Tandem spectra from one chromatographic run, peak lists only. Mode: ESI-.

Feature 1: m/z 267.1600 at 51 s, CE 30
185.1190 (100), 267.1570 (66)

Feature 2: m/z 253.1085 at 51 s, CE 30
89.0734 (8), 112.1516 (8), 171.1036 (14), 194.8272 (8), 209.1548 (100), 219.0657 (9), 242.2897 (8), 253.1105 (12)

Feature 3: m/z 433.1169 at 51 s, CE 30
59.0139 (18), 99.0457 (8), 193.8838 (7), 284.9747 (100), 285.9756 (9), 357.0133 (7), 416.9782 (8)

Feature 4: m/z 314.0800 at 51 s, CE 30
50.6099 (27), 59.0139 (100), 64.4952 (28), 66.2081 (29), 198.1497 (72)

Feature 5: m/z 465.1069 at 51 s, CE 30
87.0090 (100), 101.0920 (47), 137.9273 (46), 147.0101 (44), 172.1780 (50), 221.0822 (66)

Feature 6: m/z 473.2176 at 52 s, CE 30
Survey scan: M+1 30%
59.0139 (100)

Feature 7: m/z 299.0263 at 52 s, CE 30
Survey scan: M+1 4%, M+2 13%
59.0138 (4), 69.9885 (1), 143.9014 (1), 150.9890 (3), 208.9768 (1), 217.0035 (4), 266.9651 (1), 281.0154 (1), 282.9366 (1), 282.9952 (40), 283.9958 (2), 299.0265 (100)

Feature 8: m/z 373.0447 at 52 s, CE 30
56.0783 (3), 59.0139 (22), 150.9885 (4), 225.0074 (22), 356.9577 (5), 357.0139 (100), 358.0148 (4), 373.0502 (6)

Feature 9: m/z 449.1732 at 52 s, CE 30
61.9885 (100), 81.6323 (67), 108.3718 (61), 120.6079 (68), 263.1150 (67), 377.9736 (77)

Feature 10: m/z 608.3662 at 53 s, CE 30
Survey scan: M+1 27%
74.8963 (7), 279.9769 (7), 397.9160 (7), 423.4604 (7), 608.3644 (100)

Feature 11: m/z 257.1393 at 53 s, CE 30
57.0345 (30), 59.0139 (67), 79.9581 (32), 87.0089 (39), 97.0655 (31), 120.8944 (24), 137.0602 (30), 151.1127 (27), 211.2051 (29), 257.1411 (100)

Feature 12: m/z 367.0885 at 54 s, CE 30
59.0139 (21), 272.0028 (9), 351.0602 (15), 367.0873 (100)

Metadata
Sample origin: Caenorhabditis elegans
Acquired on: Thermo Orbitrap ID-X Tribrid
Preparation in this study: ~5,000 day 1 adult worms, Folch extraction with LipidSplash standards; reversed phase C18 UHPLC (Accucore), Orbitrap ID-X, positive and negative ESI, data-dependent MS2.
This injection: time: day 1 adult; genotype: osm-8(dr170) mutant; medium: NGM plates with OP50, 51 mM NaCl; method: negative mode lipidomics, C18; material: whole worms (day 1 adults)
Title: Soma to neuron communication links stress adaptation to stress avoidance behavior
